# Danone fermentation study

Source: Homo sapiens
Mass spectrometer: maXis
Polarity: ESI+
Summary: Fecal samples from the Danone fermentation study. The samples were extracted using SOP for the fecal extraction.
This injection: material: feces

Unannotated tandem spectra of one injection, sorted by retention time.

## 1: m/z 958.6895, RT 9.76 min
958.694 ... 100
679.465 ... 21
737.504 ... 21
447.291 ... 21
621.418 ... 19
795.549 ... 19
337.106 ... 16
389.255 ... 14
233.176 ... 14
505.339 ... 13

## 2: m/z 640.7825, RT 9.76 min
638.088 ... 100
117.090 ... 86
638.436 ... 83
563.370 ... 76
638.761 ... 65
447.295 ... 64
186.125 ... 62
409.269 ... 62
337.104 ... 61
438.292 ... 59

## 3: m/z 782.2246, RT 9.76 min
782.218 ... 100
87.044 ... 63
99.079 ... 37
467.308 ... 34
175.132 ... 33
554.372 ... 33
389.251 ... 31
496.332 ... 31
737.503 ... 31
679.458 ... 27

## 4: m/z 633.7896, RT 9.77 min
117.092 ... 100
195.805 ... 56
233.174 ... 52
108.086 ... 52
175.133 ... 49
166.126 ... 37
447.287 ... 32
631.414 ... 31
302.207 ... 25
87.043 ... 24

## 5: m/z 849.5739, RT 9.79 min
849.571 ... 100
847.598 ... 24
847.104 ... 18
99.082 ... 11
846.102 ... 10
845.568 ... 9
846.631 ... 9
337.106 ... 8
157.118 ... 7
826.585 ... 7

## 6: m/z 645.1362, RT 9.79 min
117.090 ... 100
389.254 ... 85
99.080 ... 72
505.332 ... 65
101.097 ... 65
621.420 ... 62
438.288 ... 61
447.292 ... 59
175.135 ... 58
247.831 ... 57

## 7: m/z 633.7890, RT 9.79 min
108.085 ... 100
186.125 ... 54
117.090 ... 54
175.131 ... 43
631.400 ... 42
99.080 ... 35
233.176 ... 34
630.567 ... 33
157.124 ... 31
137.108 ... 30

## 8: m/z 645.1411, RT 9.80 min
621.419 ... 100
117.091 ... 98
447.294 ... 87
267.176 ... 86
409.271 ... 86
186.126 ... 82
175.133 ... 75
505.331 ... 69
305.874 ... 65
389.256 ... 64

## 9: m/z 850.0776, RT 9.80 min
850.078 ... 100
847.095 ... 37
847.594 ... 25
846.584 ... 13
157.123 ... 12
826.563 ... 10
99.083 ... 8
117.091 ... 8
805.535 ... 8
848.086 ... 7

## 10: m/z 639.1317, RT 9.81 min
267.178 ... 100
117.090 ... 97
409.270 ... 95
467.309 ... 81
505.337 ... 75
247.830 ... 71
273.184 ... 70
438.288 ... 66
81.032 ... 63
447.295 ... 62

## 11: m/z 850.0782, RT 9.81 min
850.083 ... 100
847.098 ... 32
847.596 ... 27
848.098 ... 24
157.123 ... 9
99.080 ... 8
827.062 ... 8
826.571 ... 7
846.584 ... 6
847.673 ... 6

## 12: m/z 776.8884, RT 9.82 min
447.299 ... 100
737.502 ... 81
186.124 ... 75
117.091 ... 74
554.373 ... 65
621.415 ... 63
305.874 ... 62
583.904 ... 60
525.352 ... 56
99.080 ... 55

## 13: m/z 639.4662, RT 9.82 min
117.089 ... 100
233.174 ... 79
447.286 ... 75
186.125 ... 70
637.436 ... 68
380.244 ... 68
636.926 ... 67
81.032 ... 63
409.264 ... 56
244.169 ... 53

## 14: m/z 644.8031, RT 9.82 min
447.291 ... 100
267.177 ... 92
117.091 ... 91
505.335 ... 86
247.831 ... 83
621.419 ... 68
186.124 ... 66
389.253 ... 62
175.132 ... 61
409.271 ... 60

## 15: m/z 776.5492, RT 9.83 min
117.091 ... 100
175.132 ... 74
467.308 ... 72
233.176 ... 62
267.180 ... 58
157.122 ... 56
525.350 ... 50
447.294 ... 45
554.371 ... 45
679.466 ... 45

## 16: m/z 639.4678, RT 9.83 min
215.146 ... 100
81.031 ... 71
438.290 ... 66
325.202 ... 65
186.122 ... 64
389.253 ... 56
247.829 ... 52
496.329 ... 50
447.295 ... 49
438.792 ... 49

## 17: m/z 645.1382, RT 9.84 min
267.178 ... 100
447.290 ... 74
389.248 ... 70
305.871 ... 66
117.090 ... 63
247.832 ... 63
621.415 ... 61
438.290 ... 60
563.374 ... 55
186.123 ... 54

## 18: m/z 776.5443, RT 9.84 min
87.044 ... 100
117.092 ... 99
438.284 ... 90
99.080 ... 89
447.297 ... 87
467.309 ... 78
505.332 ... 74
175.132 ... 74
496.330 ... 71
438.795 ... 66

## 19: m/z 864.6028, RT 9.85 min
864.596 ... 100
860.925 ... 30
862.620 ... 30
862.114 ... 20
860.586 ... 19
861.601 ... 15
860.250 ... 14
862.902 ... 10
861.258 ... 9
365.132 ... 9

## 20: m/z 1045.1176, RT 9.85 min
960.668 ... 100
961.167 ... 84
959.635 ... 47
961.666 ... 33
960.149 ... 29
962.167 ... 24
961.068 ... 11
1040.685 ... 8
962.667 ... 7
622.431 ... 5

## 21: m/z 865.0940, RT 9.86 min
865.103 ... 100
861.248 ... 26
862.616 ... 25
860.933 ... 18
861.590 ... 15
863.570 ... 15
233.175 ... 11
863.527 ... 10
862.132 ... 9
786.031 ... 8

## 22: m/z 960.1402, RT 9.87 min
960.142 ... 100
958.189 ... 38
957.667 ... 26
957.165 ... 18
87.043 ... 11
795.543 ... 6
937.144 ... 5
117.091 ... 4
621.423 ... 4
853.588 ... 4

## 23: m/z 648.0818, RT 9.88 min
337.105 ... 100
338.108 ... 11
117.092 ... 10
447.291 ... 9
646.453 ... 9
505.333 ... 9
267.181 ... 7
389.251 ... 7
325.216 ... 7
409.271 ... 6

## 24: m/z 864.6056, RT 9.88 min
864.598 ... 100
862.633 ... 31
860.928 ... 27
862.120 ... 21
861.249 ... 18
861.593 ... 17
860.581 ... 14
860.249 ... 12
175.130 ... 10
365.132 ... 8

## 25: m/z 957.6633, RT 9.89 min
957.662 ... 100
87.043 ... 36
937.640 ... 27
936.641 ... 24
955.180 ... 24
955.698 ... 24
117.090 ... 23
737.503 ... 22
795.549 ... 21
937.153 ... 21

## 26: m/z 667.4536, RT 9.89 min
667.454 ... 100
337.108 ... 15
365.136 ... 11
325.196 ... 10
648.109 ... 9
665.726 ... 9
81.031 ... 9
186.123 ... 9
665.129 ... 9
233.178 ... 8

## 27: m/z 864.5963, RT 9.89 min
864.595 ... 100
862.619 ... 29
860.575 ... 25
862.114 ... 17
861.599 ... 15
860.917 ... 15
841.598 ... 12
861.283 ... 10
861.935 ... 10
841.919 ... 10

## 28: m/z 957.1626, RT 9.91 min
957.160 ... 100
87.045 ... 58
936.646 ... 46
937.645 ... 34
937.135 ... 30
795.553 ... 23
117.091 ... 22
954.694 ... 21
233.175 ... 21
563.379 ... 21

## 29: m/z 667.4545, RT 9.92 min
667.455 ... 100
215.144 ... 9
117.090 ... 9
186.124 ... 8
267.181 ... 6
247.831 ... 6
665.805 ... 6
621.421 ... 5
660.133 ... 5
175.133 ... 5

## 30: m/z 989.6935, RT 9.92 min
989.685 ... 100
987.224 ... 12
987.715 ... 11
986.678 ... 8
117.089 ... 7
960.667 ... 7
337.106 ... 6
986.206 ... 5
961.693 ... 5
737.502 ... 5

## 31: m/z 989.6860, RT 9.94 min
989.684 ... 100
987.704 ... 12
987.217 ... 10
986.705 ... 7
679.472 ... 3
986.185 ... 3
737.490 ... 3
117.089 ... 3
959.630 ... 3
967.644 ... 3

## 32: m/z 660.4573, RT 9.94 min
657.437 ... 100
657.778 ... 79
658.112 ... 41
658.442 ... 34
337.108 ... 30
215.145 ... 28
117.089 ... 26
233.176 ... 26
309.279 ... 24
175.138 ... 20

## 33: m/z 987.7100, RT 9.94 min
987.704 ... 100
737.514 ... 31
986.194 ... 31
621.426 ... 29
880.956 ... 17
983.670 ... 16
447.288 ... 16
795.531 ... 16
985.240 ... 16
679.467 ... 14

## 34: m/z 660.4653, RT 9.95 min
657.774 ... 100
657.443 ... 82
81.032 ... 60
117.090 ... 52
658.104 ... 47
99.082 ... 36
115.077 ... 36
389.244 ... 34
438.793 ... 30
409.267 ... 29

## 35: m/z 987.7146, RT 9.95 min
987.704 ... 100
117.091 ... 44
99.083 ... 34
986.186 ... 32
783.555 ... 26
621.421 ... 24
853.595 ... 24
902.606 ... 20
795.528 ... 19
563.375 ... 19

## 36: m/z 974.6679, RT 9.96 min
974.657 ... 100
87.045 ... 19
972.184 ... 18
972.683 ... 18
81.034 ... 17
233.175 ... 14
117.085 ... 13
309.133 ... 13
215.144 ... 12
952.175 ... 12

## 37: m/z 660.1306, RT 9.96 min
657.778 ... 100
657.441 ... 73
658.110 ... 52
175.133 ... 40
247.833 ... 36
81.031 ... 29
117.092 ... 27
186.125 ... 27
658.475 ... 21
505.334 ... 19

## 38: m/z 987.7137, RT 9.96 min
987.710 ... 100
986.203 ... 27
87.047 ... 24
447.296 ... 22
621.418 ... 22
505.338 ... 21
985.246 ... 20
853.582 ... 19
99.080 ... 18
563.399 ... 17

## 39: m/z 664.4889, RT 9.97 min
117.091 ... 100
447.287 ... 44
505.330 ... 44
215.147 ... 41
81.031 ... 35
273.188 ... 34
409.268 ... 33
233.175 ... 33
244.168 ... 32
467.307 ... 31

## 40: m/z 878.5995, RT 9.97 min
878.602 ... 100
876.632 ... 20
876.110 ... 19
874.104 ... 15
874.603 ... 13
117.090 ... 9
337.105 ... 7
595.292 ... 6
875.544 ... 6
364.255 ... 6

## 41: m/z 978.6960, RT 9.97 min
975.172 ... 100
974.665 ... 91
975.670 ... 80
976.176 ... 43
117.091 ... 36
175.134 ... 29
795.548 ... 23
99.077 ... 18
186.124 ... 17
951.659 ... 17

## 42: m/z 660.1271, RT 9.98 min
657.439 ... 100
657.773 ... 94
117.091 ... 90
658.106 ... 82
175.133 ... 63
447.293 ... 46
247.832 ... 46
99.079 ... 43
658.441 ... 41
273.185 ... 41

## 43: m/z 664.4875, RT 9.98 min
117.091 ... 100
389.253 ... 73
563.380 ... 70
267.179 ... 61
325.216 ... 55
305.874 ... 53
467.308 ... 48
409.265 ... 47
447.293 ... 43
286.858 ... 41

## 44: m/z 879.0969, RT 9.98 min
879.103 ... 100
876.122 ... 26
876.630 ... 26
877.121 ... 22
855.596 ... 13
337.106 ... 12
874.612 ... 9
876.259 ... 8
856.107 ... 8
595.276 ... 7

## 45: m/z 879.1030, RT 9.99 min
879.098 ... 100
876.627 ... 28
876.124 ... 27
877.123 ... 23
99.082 ... 8
875.110 ... 7
855.603 ... 5
875.641 ... 5
856.089 ... 5
856.590 ... 5

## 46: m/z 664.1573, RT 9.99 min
621.418 ... 100
447.293 ... 85
117.092 ... 62
244.166 ... 55
505.333 ... 55
661.450 ... 53
389.253 ... 52
81.032 ... 52
563.379 ... 49
233.174 ... 49

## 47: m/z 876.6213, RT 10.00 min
873.585 ... 100
594.285 ... 83
872.579 ... 79
593.272 ... 64
873.084 ... 41
534.258 ... 35
876.629 ... 33
874.105 ... 26
595.280 ... 23
533.255 ... 23

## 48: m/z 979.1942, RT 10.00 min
975.174 ... 100
975.672 ... 83
974.661 ... 73
117.091 ... 69
233.179 ... 42
976.663 ... 41
976.161 ... 34
175.134 ... 32
389.252 ... 30
331.216 ... 27

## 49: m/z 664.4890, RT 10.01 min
447.292 ... 100
247.829 ... 82
621.415 ... 81
244.166 ... 69
505.335 ... 67
175.134 ... 65
267.179 ... 58
302.211 ... 57
563.376 ... 56
186.123 ... 54

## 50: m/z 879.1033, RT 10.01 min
879.102 ... 100
876.622 ... 36
876.121 ... 21
877.119 ... 20
855.592 ... 14
206.138 ... 10
337.105 ... 10
827.570 ... 10
874.609 ... 7
99.080 ... 7

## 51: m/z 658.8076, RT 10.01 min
117.092 ... 100
81.031 ... 66
389.251 ... 62
438.294 ... 57
409.270 ... 48
99.083 ... 44
467.303 ... 44
525.357 ... 43
380.254 ... 41
447.288 ... 41

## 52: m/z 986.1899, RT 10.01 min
986.184 ... 100
87.043 ... 64
621.431 ... 62
505.330 ... 58
737.500 ... 54
117.091 ... 51
679.459 ... 41
853.591 ... 41
795.554 ... 41
966.167 ... 39

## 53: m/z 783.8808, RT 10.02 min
783.875 ... 100
782.223 ... 15
781.888 ... 10
467.308 ... 4
525.351 ... 4
679.461 ... 3
621.425 ... 3
554.379 ... 3
409.270 ... 3
496.336 ... 3

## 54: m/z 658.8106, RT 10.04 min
117.091 ... 100
267.169 ... 70
247.829 ... 67
81.030 ... 66
447.290 ... 64
99.079 ... 61
505.334 ... 59
563.375 ... 56
215.151 ... 52
438.285 ... 52

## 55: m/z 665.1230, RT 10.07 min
117.091 ... 100
505.337 ... 80
447.295 ... 80
621.418 ... 71
305.872 ... 63
247.831 ... 62
438.289 ... 56
186.124 ... 55
175.132 ... 46
267.174 ... 45

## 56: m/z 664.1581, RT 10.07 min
447.293 ... 100
389.251 ... 98
505.335 ... 87
467.311 ... 86
621.421 ... 85
117.091 ... 83
87.043 ... 78
175.132 ... 72
467.810 ... 70
247.831 ... 68

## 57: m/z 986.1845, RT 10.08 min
986.185 ... 100
87.045 ... 51
965.658 ... 33
966.160 ... 30
563.375 ... 26
984.209 ... 25
621.415 ... 25
983.712 ... 24
795.544 ... 24
447.293 ... 23

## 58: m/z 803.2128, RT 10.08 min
803.216 ... 100
801.232 ... 56
800.891 ... 45
801.571 ... 40
800.558 ... 29
784.213 ... 27
783.545 ... 27
799.539 ... 21
87.045 ... 18
783.874 ... 17

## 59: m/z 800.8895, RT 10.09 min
800.896 ... 100
784.219 ... 47
87.043 ... 38
117.093 ... 35
799.228 ... 31
798.205 ... 28
783.545 ... 27
783.877 ... 27
797.553 ... 26
337.103 ... 24

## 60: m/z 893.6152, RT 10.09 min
893.624 ... 100
891.655 ... 20
539.240 ... 19
890.617 ... 13
891.163 ... 13
784.541 ... 12
615.255 ... 11
783.885 ... 9
842.571 ... 8
117.090 ... 8

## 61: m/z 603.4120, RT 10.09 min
603.410 ... 100
365.132 ... 19
601.520 ... 13
601.553 ... 11
81.030 ... 10
429.282 ... 9
601.389 ... 7
586.557 ... 7
601.312 ... 7
338.895 ... 6

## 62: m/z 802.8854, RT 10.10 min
802.881 ... 100
801.226 ... 38
800.560 ... 35
783.882 ... 23
800.893 ... 21
87.042 ... 13
783.541 ... 12
475.292 ... 9
313.197 ... 8
782.855 ... 8

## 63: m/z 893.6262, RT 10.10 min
893.618 ... 100
539.241 ... 44
891.646 ... 19
891.133 ... 18
841.587 ... 13
890.630 ... 12
157.123 ... 11
814.552 ... 10
842.250 ... 9
540.251 ... 9

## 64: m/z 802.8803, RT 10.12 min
802.880 ... 100
800.897 ... 40
784.203 ... 21
801.229 ... 20
783.541 ... 16
800.567 ... 14
783.882 ... 12
799.546 ... 11
87.045 ... 10
795.550 ... 8

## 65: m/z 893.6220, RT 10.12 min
893.623 ... 100
539.240 ... 17
891.142 ... 13
891.650 ... 11
87.045 ... 10
337.109 ... 9
841.917 ... 8
229.149 ... 8
101.073 ... 7
157.121 ... 6

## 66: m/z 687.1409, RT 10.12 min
685.440 ... 100
687.144 ... 39
667.799 ... 21
667.459 ... 18
684.813 ... 15
685.362 ... 13
117.092 ... 12
668.471 ... 9
668.128 ... 9
313.206 ... 8

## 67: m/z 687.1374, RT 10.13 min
687.139 ... 100
685.438 ... 93
667.454 ... 44
667.790 ... 26
215.147 ... 15
668.128 ... 13
117.090 ... 13
684.491 ... 10
99.081 ... 9
326.959 ... 9

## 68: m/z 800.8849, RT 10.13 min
800.890 ... 100
87.043 ... 31
799.229 ... 25
797.551 ... 22
783.875 ... 17
783.549 ... 16
798.532 ... 16
337.108 ... 15
409.264 ... 14
175.133 ... 14

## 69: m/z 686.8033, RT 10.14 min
686.804 ... 100
667.797 ... 17
667.456 ... 9
685.152 ... 9
668.127 ... 9
117.091 ... 9
684.435 ... 9
255.154 ... 8
684.482 ... 8
679.472 ... 8

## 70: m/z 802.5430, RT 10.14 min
802.538 ... 100
800.557 ... 42
200.120 ... 20
800.907 ... 20
783.549 ... 15
783.872 ... 15
81.032 ... 15
784.203 ... 14
87.043 ... 12
799.557 ... 12

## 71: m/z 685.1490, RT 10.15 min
683.442 ... 100
117.091 ... 83
685.154 ... 79
667.785 ... 69
670.446 ... 67
667.449 ... 63
286.862 ... 60
366.133 ... 59
682.786 ... 54
115.077 ... 52

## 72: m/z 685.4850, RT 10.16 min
117.090 ... 100
186.120 ... 98
247.830 ... 87
87.041 ... 73
115.074 ... 73
563.371 ... 70
683.446 ... 66
447.294 ... 63
545.372 ... 60
667.455 ... 55

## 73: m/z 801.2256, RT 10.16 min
801.225 ... 100
795.548 ... 29
87.044 ... 28
799.549 ... 26
101.096 ... 24
799.614 ... 23
799.216 ... 21
203.130 ... 20
783.544 ... 20
175.135 ... 18

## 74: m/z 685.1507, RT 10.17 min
621.415 ... 100
685.153 ... 89
683.439 ... 69
244.172 ... 61
679.463 ... 58
447.294 ... 56
215.145 ... 53
117.091 ... 50
267.178 ... 43
496.334 ... 41

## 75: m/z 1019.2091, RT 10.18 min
1019.201 ... 100
1017.693 ... 55
1015.713 ... 20
1017.227 ... 17
1016.729 ... 17
1016.217 ... 12
87.043 ... 11
1015.243 ... 10
1016.150 ... 8
737.512 ... 7

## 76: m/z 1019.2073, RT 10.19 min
1019.209 ... 100
1017.692 ... 39
1016.215 ... 13
1016.726 ... 8
1015.206 ... 8
1017.230 ... 7
1015.700 ... 6
337.102 ... 4
117.091 ... 3
261.168 ... 3

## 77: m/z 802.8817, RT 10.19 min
802.883 ... 100
801.230 ... 40
800.877 ... 19
800.555 ... 17
87.045 ... 8
783.879 ... 8
784.203 ... 8
783.553 ... 8
81.030 ... 8
337.103 ... 8

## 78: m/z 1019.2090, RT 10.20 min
1019.205 ... 100
1017.685 ... 53
1016.219 ... 18
1016.733 ... 15
1015.711 ... 9
1017.237 ... 9
1015.220 ... 6
87.043 ... 6
1015.189 ... 5
679.448 ... 3

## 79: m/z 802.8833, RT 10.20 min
802.877 ... 100
801.226 ... 32
800.548 ... 21
800.885 ... 17
783.531 ... 12
87.043 ... 8
447.290 ... 6
115.075 ... 6
799.570 ... 6
568.372 ... 5

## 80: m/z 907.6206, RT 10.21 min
907.620 ... 100
905.637 ... 39
903.116 ... 25
885.104 ... 16
884.608 ... 16
903.611 ... 14
175.132 ... 11
157.120 ... 10
905.116 ... 10
101.076 ... 9

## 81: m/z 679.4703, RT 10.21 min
365.134 ... 100
337.104 ... 46
366.140 ... 23
677.408 ... 12
677.119 ... 11
677.457 ... 10
338.108 ... 9
676.790 ... 4
679.463 ... 4
233.176 ... 4

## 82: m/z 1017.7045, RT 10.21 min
1015.211 ... 100
1015.705 ... 76
87.043 ... 55
795.532 ... 33
995.674 ... 30
795.564 ... 29
1014.338 ... 25
737.500 ... 23
389.266 ... 23
159.138 ... 22

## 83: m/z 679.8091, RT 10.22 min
365.137 ... 100
337.104 ... 46
366.142 ... 22
677.120 ... 12
677.450 ... 9
338.108 ... 9
677.416 ... 9
676.788 ... 7
117.089 ... 5
367.141 ... 5

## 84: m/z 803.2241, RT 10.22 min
803.220 ... 100
800.891 ... 28
801.565 ... 21
801.218 ... 19
800.547 ... 18
87.044 ... 12
783.542 ... 10
799.576 ... 8
117.090 ... 8
795.551 ... 7

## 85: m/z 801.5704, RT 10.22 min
801.569 ... 100
799.248 ... 96
799.913 ... 88
799.615 ... 86
783.533 ... 81
175.131 ... 80
783.877 ... 76
117.090 ... 69
315.206 ... 68
563.377 ... 68

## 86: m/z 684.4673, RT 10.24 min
87.044 ... 100
389.257 ... 71
679.461 ... 68
366.147 ... 62
99.080 ... 55
215.148 ... 51
186.123 ... 49
505.341 ... 49
81.032 ... 47
409.266 ... 45

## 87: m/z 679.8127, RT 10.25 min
365.136 ... 100
337.106 ... 46
366.138 ... 21
677.406 ... 17
338.106 ... 10
677.454 ... 7
117.090 ... 6
676.783 ... 6
247.829 ... 5
87.045 ... 4

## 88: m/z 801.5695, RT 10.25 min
801.565 ... 100
87.044 ... 80
467.311 ... 71
175.130 ... 60
117.092 ... 55
799.920 ... 48
244.169 ... 48
200.123 ... 33
505.338 ... 33
438.287 ... 32

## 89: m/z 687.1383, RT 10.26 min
687.137 ... 100
685.436 ... 67
685.151 ... 7
679.470 ... 4
117.091 ... 4
87.044 ... 4
305.873 ... 4
267.176 ... 3
186.124 ... 3
157.122 ... 2

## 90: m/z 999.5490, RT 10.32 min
337.104 ... 100
338.107 ... 19
685.434 ... 17
686.437 ... 8
339.107 ... 5

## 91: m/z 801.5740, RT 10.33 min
99.080 ... 100
87.045 ... 96
117.090 ... 89
467.309 ... 71
467.816 ... 70
175.134 ... 65
496.332 ... 65
799.905 ... 64
799.571 ... 58
583.400 ... 58

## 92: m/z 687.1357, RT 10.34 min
687.137 ... 100
685.435 ... 96
685.150 ... 5
679.463 ... 4
117.090 ... 3
621.420 ... 3

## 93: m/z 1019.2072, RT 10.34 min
1019.208 ... 100
1017.680 ... 19
1016.735 ... 10
1016.222 ... 9
1017.232 ... 6
1015.713 ... 5
1015.200 ... 5
117.091 ... 2
505.329 ... 2
679.457 ... 2

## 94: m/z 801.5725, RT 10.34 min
801.565 ... 100
799.582 ... 47
87.043 ... 46
583.386 ... 37
795.541 ... 37
738.503 ... 34
186.125 ... 33
409.273 ... 31
612.412 ... 31
679.463 ... 30

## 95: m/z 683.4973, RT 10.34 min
663.456 ... 100
365.132 ... 73
366.137 ... 66
679.462 ... 61
438.283 ... 59
117.090 ... 57
467.311 ... 54
447.295 ... 53
551.326 ... 51
664.456 ... 49

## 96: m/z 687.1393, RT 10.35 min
687.138 ... 100
685.437 ... 70
685.149 ... 5
117.091 ... 4
267.177 ... 3
305.872 ... 3
186.125 ... 3
679.469 ... 2
505.332 ... 2

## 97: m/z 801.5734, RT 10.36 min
801.570 ... 100
87.043 ... 23
496.327 ... 22
799.927 ... 21
447.296 ... 21
795.552 ... 20
799.574 ... 20
467.815 ... 20
389.251 ... 19
621.421 ... 19

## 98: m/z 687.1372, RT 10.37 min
687.138 ... 100
685.436 ... 64
685.151 ... 4
679.461 ... 4
117.091 ... 4
247.830 ... 3
305.870 ... 3
563.379 ... 3
447.295 ... 3
81.031 ... 2

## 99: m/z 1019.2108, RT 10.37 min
1019.208 ... 100
1016.730 ... 13
1017.683 ... 12
1016.227 ... 10
1017.232 ... 8
87.044 ... 3
679.465 ... 3
621.413 ... 3
1015.210 ... 3
853.586 ... 3

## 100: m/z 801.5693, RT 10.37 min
801.569 ... 100
795.544 ... 61
496.331 ... 42
737.507 ... 39
438.287 ... 38
505.331 ... 37
389.256 ... 35
467.318 ... 34
799.911 ... 32
447.294 ... 31
